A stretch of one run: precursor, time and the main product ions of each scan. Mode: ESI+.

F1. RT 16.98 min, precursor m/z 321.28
123.1481 13
149.1071 12
195.2080 10
209.1867 32
251.2992 10
263.2456 16
265.1651 18
285.2168 13
303.2740 100
304.3175 11

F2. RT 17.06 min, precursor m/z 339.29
99.0888 5
140.1415 5
151.1975 4
217.0594 5
281.1733 6
283.1055 36
293.2734 25
303.2226 5
321.2871 100
322.2550 6

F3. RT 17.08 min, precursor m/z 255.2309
123.1598 5
149.1748 5
171.1771 7
181.1983 6
185.1810 9
195.0938 46
199.1388 20
209.1612 8
219.2771 27
237.1978 100

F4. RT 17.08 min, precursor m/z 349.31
95.0848 6
109.1005 17
111.1162 7
123.1163 13
125.0956 7
137.1319 9
149.1315 8
151.1475 10
331.2985 6
349.3055 100

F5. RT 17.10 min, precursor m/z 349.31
109.1233 14
123.1425 12
137.1536 7
149.1749 12
163.0867 6
237.2311 7
291.3370 15
293.3614 11
303.3437 7
331.3623 100

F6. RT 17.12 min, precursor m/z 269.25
109.0872 11
111.0843 8
123.0944 16
127.1347 7
149.1472 9
167.1963 7
223.1270 10
233.2607 60
237.2740 10
251.2133 100

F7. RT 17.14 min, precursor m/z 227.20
121.1359 10
123.1471 7
125.0518 5
135.1259 7
139.1643 8
157.1898 7
165.1469 56
169.1827 60
181.1619 15
209.1163 100

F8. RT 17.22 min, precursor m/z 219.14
131.1185 14
145.1436 8
149.1185 79
159.1508 9
161.1223 8
163.1860 38
173.1557 13
175.2101 12
191.1756 15
201.1142 100

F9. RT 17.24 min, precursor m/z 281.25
123.0949 10
151.1560 12
205.1578 10
206.1507 10
207.1449 27
223.2122 17
245.2023 35
246.3074 15
263.2203 100
264.2506 29

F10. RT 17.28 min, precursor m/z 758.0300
184.0849 14
255.2330 15
281.1374 21
339.9217 24
646.5670 12
713.5993 11
722.5104 40
739.9309 25
740.5641 100
741.4977 30

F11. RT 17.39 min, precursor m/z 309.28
109.1122 18
123.1309 10
151.1062 15
165.1398 10
251.2660 36
253.2033 13
263.1887 7
273.2749 30
277.2343 9
291.2291 100

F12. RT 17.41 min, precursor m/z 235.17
83.1119 16
123.1616 13
137.0963 21
151.1095 64
165.1596 57
177.1408 14
189.2018 14
193.1634 17
207.1721 19
217.2114 100

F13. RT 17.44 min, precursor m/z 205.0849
97.1272 3
109.1468 7
121.0707 8
123.0761 3
135.1226 29
145.0387 5
147.0956 7
149.0224 100
163.0404 16
187.2076 13

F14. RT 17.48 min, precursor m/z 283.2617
95.0978 6
123.0905 18
137.1297 12
177.1700 7
213.2349 4
227.1161 6
237.2305 6
239.2871 4
247.2575 48
265.2584 100

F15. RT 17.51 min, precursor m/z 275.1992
135.0798 18
149.0592 27
173.0954 10
177.0903 9
191.1060 25
201.1266 13
205.1214 17
219.1372 12
257.1891 10
275.1989 100

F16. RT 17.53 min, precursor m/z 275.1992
107.0711 19
149.0675 28
153.1536 12
177.2151 15
191.1436 78
205.1451 49
217.2038 15
219.2387 26
257.2829 100
258.1762 12

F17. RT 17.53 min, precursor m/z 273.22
135.0798 10
147.1162 7
149.0955 3
159.1161 3
189.1269 2
203.1420 3
217.1581 5
255.1729 2
255.2102 7
273.2200 100

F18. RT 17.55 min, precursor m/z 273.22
135.1101 34
147.1633 34
149.1570 20
159.2026 12
177.1516 23
189.1525 11
203.1999 12
217.1235 32
245.2238 16
255.1949 100

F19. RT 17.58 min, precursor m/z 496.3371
104.1150 6
184.0836 31
478.3525 100
479.3911 22

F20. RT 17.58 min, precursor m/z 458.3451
121.0642 74
133.0853 88
165.0904 82
177.1115 15
209.1163 39
227.1272 12
247.2047 30
271.1527 11
291.2308 46
315.1786 100

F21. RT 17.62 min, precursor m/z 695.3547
283.3211 14
564.4572 11
583.5437 13
635.4438 17
637.5859 27
639.2693 11
677.6584 76
678.5449 70
686.5210 100
687.1642 87

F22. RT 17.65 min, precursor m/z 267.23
95.0848 24
109.1006 32
113.0591 20
123.1162 30
137.1319 40
151.1474 22
179.1424 19
183.1373 30
249.2203 41
267.2305 100

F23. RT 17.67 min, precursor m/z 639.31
369.1808 22
394.0880 7
395.0898 6
501.3741 6
526.1812 14
527.1843 31
582.2425 21
583.2463 100
611.3231 19
639.3042 18

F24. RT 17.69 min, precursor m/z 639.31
369.2790 2
433.2234 1
501.4698 2
527.2629 3
581.3873 2
582.3312 21
583.2903 100
611.3909 29
621.3879 2
622.4808 4

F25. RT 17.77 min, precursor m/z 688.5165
97.1005 3
117.0903 12
131.0695 7
133.0852 100
177.1114 33
184.0734 3
184.9576 3
255.2303 15
256.2336 11
618.3734 3

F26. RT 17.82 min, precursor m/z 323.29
109.1457 9
123.1034 15
151.1260 7
165.2109 5
191.1818 5
265.2640 11
267.2192 11
277.1724 5
287.2520 21
305.2463 100

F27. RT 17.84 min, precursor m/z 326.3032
95.0848 1
109.1005 1
123.1163 1
267.2672 1
284.2935 17
298.3089 78
308.2919 1
326.3040 100

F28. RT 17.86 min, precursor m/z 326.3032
153.9566 2
183.0958 27
228.2169 3
270.2704 3
284.3120 13
291.2734 3
298.3258 100
299.3307 4
308.2543 21
309.2713 19

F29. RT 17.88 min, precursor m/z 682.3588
255.2700 11
581.3591 1
624.6144 1
637.3864 100
638.5092 1
647.4760 1
664.7557 6
665.5416 64
673.8983 5

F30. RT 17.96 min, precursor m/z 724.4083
255.2880 41
364.2997 16
539.4399 15
661.3904 24
689.5137 37
694.1837 18
695.0202 28
706.5157 50
707.4941 100
715.9164 51

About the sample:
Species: Homo sapiens
MS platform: LTQ Orbitrap Velos
Time: 0 h
Treatment: icMERS-CoV infection
Material: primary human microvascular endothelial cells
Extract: MPLEx chloroform phase (lipids)
Method: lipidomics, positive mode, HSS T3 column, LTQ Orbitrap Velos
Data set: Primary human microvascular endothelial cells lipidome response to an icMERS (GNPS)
